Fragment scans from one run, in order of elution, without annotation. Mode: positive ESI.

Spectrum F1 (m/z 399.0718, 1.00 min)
123.006   8 | 133.974   16 | 134.967   8 | 150.064   9 | 169.014   9 | 170.013   7 | 179.002   21 | 181.054   8 | 197.015   14 | 198.007   7 | 214.994   10 | 215.020   36 | 229.045   16 | 229.133   11 | 232.921   9 | 245.943   17 | 286.080   11 | 291.943   8 | 293.038   7 | 293.083   12 | 296.937   11 | 299.960   9 | 320.986   9 | 328.156   12 | 335.952   10 | 337.100   17 | 339.229   7 | 357.979   10 | 358.992   11 | 371.072   14 | 377.001   34 | 387.475   10 | 389.094   13 | 396.958   8 | 397.281   12 | 399.071   100

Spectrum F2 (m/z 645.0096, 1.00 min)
105.036   14 | 149.057   52 | 166.019   17 | 199.065   14 | 245.041   18 | 269.939   15 | 270.992   21 | 273.075   17 | 277.931   12 | 292.115   19 | 300.024   14 | 315.085   23 | 315.121   43 | 316.132   28 | 330.969   13 | 333.074   15 | 334.337   16 | 337.103   100 | 337.202   12 | 338.029   21 | 344.987   16 | 371.880   17 | 377.031   12 | 493.107   12 | 495.013   17 | 499.512   14 | 510.988   22 | 523.583   15 | 525.563   17 | 525.958   21 | 566.031   13 | 571.548   12 | 622.026   12 | 623.042   12 | 641.501   27 | 645.016   66

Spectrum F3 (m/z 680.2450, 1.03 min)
337.103   65 | 338.107   14 | 365.065   3 | 365.136   100 | 366.139   28 | 367.131   4 | 622.028   4

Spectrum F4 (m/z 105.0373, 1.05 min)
76.093   4 | 95.051   15 | 105.034   100

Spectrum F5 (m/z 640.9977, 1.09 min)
105.037   20 | 167.937   20 | 182.969   23 | 214.006   22 | 217.107   18 | 267.054   23 | 268.920   24 | 270.015   22 | 293.943   22 | 298.925   18 | 299.042   19 | 333.050   20 | 333.946   35 | 334.096   26 | 337.108   28 | 345.087   22 | 348.711   20 | 355.998   19 | 359.955   20 | 381.993   19 | 383.156   22 | 390.067   25 | 391.919   25 | 395.979   28 | 475.186   21 | 494.127   25 | 505.876   26 | 533.102   36 | 542.008   24 | 547.023   20 | 562.019   22 | 582.023   27 | 602.037   100 | 603.022   19 | 622.019   54 | 640.995   88

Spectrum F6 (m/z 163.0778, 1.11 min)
83.059   6 | 105.034   47 | 107.082   8 | 118.944   5 | 124.991   5 | 136.951   8 | 139.969   6 | 141.047   10 | 152.037   6 | 163.076   100

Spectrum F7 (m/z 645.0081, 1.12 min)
149.059   100 | 173.040   31 | 178.937   18 | 238.044   21 | 274.889   20 | 280.838   16 | 315.118   48 | 320.897   18 | 330.934   23 | 332.138   13 | 336.352   31 | 337.103   83 | 354.208   22 | 358.867   18 | 372.964   14 | 373.202   22 | 393.965   15 | 420.971   24 | 423.897   14 | 434.050   21 | 443.154   24 | 449.860   13 | 478.977   14 | 479.484   19 | 499.118   17 | 503.209   19 | 517.994   14 | 557.912   24 | 571.522   24 | 575.790   15 | 602.015   24 | 603.034   17 | 609.300   15 | 635.256   28 | 640.979   20 | 642.000   14

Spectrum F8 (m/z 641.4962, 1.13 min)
149.057   41 | 166.907   15 | 180.973   13 | 194.987   23 | 247.927   15 | 254.922   15 | 267.044   13 | 267.938   13 | 274.982   22 | 283.124   20 | 285.054   21 | 286.072   13 | 306.985   19 | 329.122   27 | 337.102   16 | 338.107   18 | 364.888   15 | 371.975   18 | 372.083   17 | 377.969   21 | 378.960   14 | 384.136   20 | 398.092   22 | 462.970   18 | 478.863   16 | 479.993   17 | 480.424   13 | 485.493   16 | 520.273   24 | 541.007   16 | 541.827   20 | 560.621   20 | 585.060   14 | 602.015   100 | 603.030   25 | 621.996   29

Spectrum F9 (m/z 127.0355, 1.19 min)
84.047   26 | 84.959   100 | 85.035   28 | 90.026   31 | 102.971   62 | 116.970   23 | 120.980   25 | 125.016   30

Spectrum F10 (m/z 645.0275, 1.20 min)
105.033   26 | 135.972   33 | 149.057   51 | 164.075   26 | 178.995   24 | 179.998   26 | 237.102   24 | 238.044   60 | 240.036   28 | 259.039   29 | 285.066   38 | 286.068   24 | 315.121   72 | 332.954   44 | 334.100   35 | 337.111   68 | 352.076   26 | 364.984   26 | 365.237   24 | 381.084   28 | 387.022   24 | 394.882   31 | 396.956   25 | 411.051   31 | 465.148   25 | 479.072   25 | 488.103   40 | 497.842   26 | 498.096   33 | 518.975   42 | 541.001   26 | 579.195   54 | 602.025   35 | 617.935   33 | 622.023   38 | 641.500   100

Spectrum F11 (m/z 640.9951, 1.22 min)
186.207   31 | 212.913   45 | 254.928   27 | 267.042   31 | 288.939   41 | 289.938   27 | 291.187   48 | 307.038   55 | 309.958   45 | 311.945   25 | 312.965   38 | 321.161   50 | 329.003   39 | 331.108   27 | 337.109   42 | 341.928   44 | 360.981   28 | 370.884   38 | 374.950   36 | 391.094   45 | 396.027   34 | 430.793   27 | 451.046   28 | 457.985   39 | 461.102   36 | 498.004   31 | 506.975   28 | 518.007   34 | 522.011   30 | 527.230   31 | 542.017   31 | 545.152   38 | 545.428   42 | 562.006   31 | 602.018   100 | 641.004   95

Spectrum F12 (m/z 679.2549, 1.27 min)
337.104   48 | 338.108   11 | 365.138   100 | 366.136   22

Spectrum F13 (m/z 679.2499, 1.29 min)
243.108   4 | 337.066   3 | 337.104   55 | 338.104   5 | 365.135   100 | 366.138   18 | 622.002   3

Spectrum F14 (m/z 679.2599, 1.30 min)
337.104   69 | 338.109   15 | 338.149   4 | 339.107   3 | 365.135   100 | 366.137   21 | 367.144   4 | 424.115   3 | 505.541   3 | 622.028   3

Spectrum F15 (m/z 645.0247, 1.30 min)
149.058   100 | 160.987   10 | 179.005   12 | 243.089   11 | 244.035   20 | 245.052   11 | 278.972   16 | 282.080   14 | 299.132   24 | 311.927   11 | 315.117   23 | 328.238   13 | 330.881   14 | 333.176   22 | 334.098   26 | 334.161   15 | 335.168   16 | 337.102   86 | 337.363   12 | 358.972   13 | 360.850   12 | 371.079   10 | 416.915   18 | 417.021   12 | 466.954   11 | 470.450   19 | 481.188   11 | 497.107   12 | 502.150   14 | 504.006   14 | 504.997   12 | 522.924   15 | 550.210   11 | 569.039   11 | 583.017   12 | 602.637   12

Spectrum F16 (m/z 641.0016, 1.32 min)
149.058   23 | 156.945   14 | 160.993   10 | 183.951   11 | 210.942   10 | 238.997   14 | 247.941   14 | 272.045   11 | 295.171   16 | 325.130   18 | 328.994   13 | 329.051   20 | 329.972   14 | 334.104   18 | 335.144   11 | 351.970   11 | 375.912   12 | 381.926   10 | 428.934   11 | 435.073   13 | 444.041   19 | 464.930   11 | 479.991   11 | 496.554   13 | 499.525   12 | 505.114   10 | 525.578   10 | 550.534   11 | 562.012   10 | 582.041   14 | 586.323   10 | 589.078   10 | 602.023   32 | 610.462   11 | 617.966   10 | 640.998   100

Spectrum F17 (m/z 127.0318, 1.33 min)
84.960   100 | 85.045   23 | 85.964   14 | 86.953   19 | 89.907   29 | 102.969   70 | 108.045   23 | 109.047   12 | 113.029   14 | 115.004   15

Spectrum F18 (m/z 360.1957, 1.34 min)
105.013   3 | 105.032   23 | 106.036   5 | 144.099   3 | 149.060   6 | 163.075   100 | 164.080   11 | 179.005   4 | 190.966   4 | 204.017   5 | 218.141   4 | 228.796   3 | 247.940   4 | 255.968   4 | 261.032   5 | 264.115   4 | 284.988   4 | 294.902   3 | 295.967   4 | 299.025   3 | 316.020   5 | 320.971   8 | 342.169   3 | 343.152   5

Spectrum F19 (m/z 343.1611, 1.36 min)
105.034   26 | 163.050   10 | 163.074   100 | 164.079   12 | 165.045   4

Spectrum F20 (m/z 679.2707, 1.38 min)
337.102   42 | 338.104   8 | 365.136   100 | 366.096   3 | 366.135   22 | 367.137   5

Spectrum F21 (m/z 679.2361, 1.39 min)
337.104   73 | 338.104   9 | 365.081   3 | 365.137   100 | 366.138   25 | 367.113   4 | 367.142   5 | 392.048   3

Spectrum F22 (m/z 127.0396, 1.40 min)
80.051   6 | 82.068   5 | 84.960   53 | 86.058   6 | 99.046   7 | 127.039   100

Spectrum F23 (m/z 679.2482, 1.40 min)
337.105   46 | 338.104   10 | 365.087   4 | 365.135   100 | 366.136   18 | 367.143   5

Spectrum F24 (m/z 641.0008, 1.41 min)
117.910   28 | 149.059   44 | 213.836   22 | 215.026   18 | 229.921   29 | 231.910   20 | 245.938   18 | 262.054   17 | 303.033   15 | 327.039   17 | 331.954   16 | 334.104   29 | 337.104   49 | 366.960   18 | 369.991   18 | 381.119   16 | 397.964   24 | 408.010   17 | 420.456   15 | 420.505   24 | 439.136   18 | 445.900   31 | 450.879   13 | 470.992   13 | 518.011   29 | 534.878   17 | 543.023   14 | 546.457   20 | 576.006   14 | 583.001   14 | 590.431   13 | 602.020   100 | 603.041   35 | 619.949   28 | 621.152   14 | 641.004   94

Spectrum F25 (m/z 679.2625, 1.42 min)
337.103   39 | 338.069   3 | 338.105   8 | 365.137   100 | 366.093   3 | 366.138   12 | 367.136   5

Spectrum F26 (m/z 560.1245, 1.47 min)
179.004   9 | 210.041   9 | 213.060   8 | 220.042   10 | 221.010   7 | 228.052   11 | 236.019   8 | 238.033   9 | 256.042   8 | 257.046   7 | 264.020   14 | 265.036   9 | 272.198   8 | 275.922   7 | 282.024   39 | 283.031   9 | 300.037   19 | 308.087   7 | 337.108   13 | 340.007   8 | 365.129   9 | 368.122   7 | 372.964   7 | 423.017   8 | 426.974   8 | 435.977   9 | 436.994   7 | 473.125   8 | 486.048   8 | 487.719   7 | 490.988   7 | 494.015   7 | 501.566   8 | 517.535   8 | 529.390   7 | 560.124   100

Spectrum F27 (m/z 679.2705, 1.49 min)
337.069   5 | 337.105   63 | 338.104   10 | 365.136   100 | 366.141   21

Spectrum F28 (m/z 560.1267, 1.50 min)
136.065   7 | 179.009   7 | 183.871   8 | 184.994   9 | 202.018   8 | 210.042   10 | 218.008   7 | 246.014   10 | 254.926   8 | 267.005   7 | 271.998   13 | 281.963   7 | 282.028   44 | 283.038   10 | 285.058   8 | 337.102   16 | 350.128   12 | 353.100   7 | 359.057   11 | 378.018   8 | 390.102   9 | 398.045   9 | 400.081   7 | 401.128   7 | 403.065   21 | 405.055   10 | 427.093   7 | 428.068   13 | 444.066   9 | 451.043   11 | 462.390   8 | 486.923   13 | 488.044   17 | 488.935   10 | 498.025   9 | 560.127   100

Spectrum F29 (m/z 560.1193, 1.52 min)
174.022   6 | 202.010   12 | 204.949   11 | 222.048   11 | 236.031   8 | 238.040   7 | 246.003   12 | 256.046   15 | 258.024   6 | 264.020   22 | 265.021   11 | 266.023   6 | 282.029   100 | 284.019   6 | 285.063   7 | 331.222   8 | 337.103   27 | 338.107   9 | 365.141   6 | 408.054   7 | 408.926   7 | 417.094   9 | 439.019   8 | 439.938   7 | 440.069   8 | 445.040   5 | 456.092   6 | 458.555   7 | 482.515   7 | 487.552   7 | 497.035   6 | 531.135   12 | 535.167   6 | 554.994   8 | 560.123   96

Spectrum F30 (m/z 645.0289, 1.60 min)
149.029   13 | 149.059   100 | 244.071   14 | 245.727   26 | 248.973   24 | 251.093   17 | 334.091   15 | 337.068   12 | 337.106   50 | 339.097   13 | 339.216   13 | 350.820   12 | 353.148   12 | 357.991   18 | 402.856   12 | 402.893   17 | 443.486   17 | 494.113   23 | 499.067   11 | 511.622   19 | 520.535   13 | 521.911   11 | 523.104   11 | 548.857   11 | 552.043   13 | 556.024   14 | 561.930   11 | 566.122   12 | 581.892   13 | 593.764   12 | 598.963   13 | 601.998   21 | 608.090   11 | 622.032   12 | 641.306   22 | 645.022   71

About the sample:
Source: Homo sapiens
Instrument: impact
Study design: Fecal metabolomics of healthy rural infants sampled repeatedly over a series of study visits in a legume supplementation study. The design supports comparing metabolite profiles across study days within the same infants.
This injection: time: day 24; clinical group: healthy; extract: ethanol-water (9:1); method: C18 reverse phase, ESI positive, Maxis Impact HD; material: feces
Study: Malawi Legume Study
Keywords: Stool, metabolomics
MassIVE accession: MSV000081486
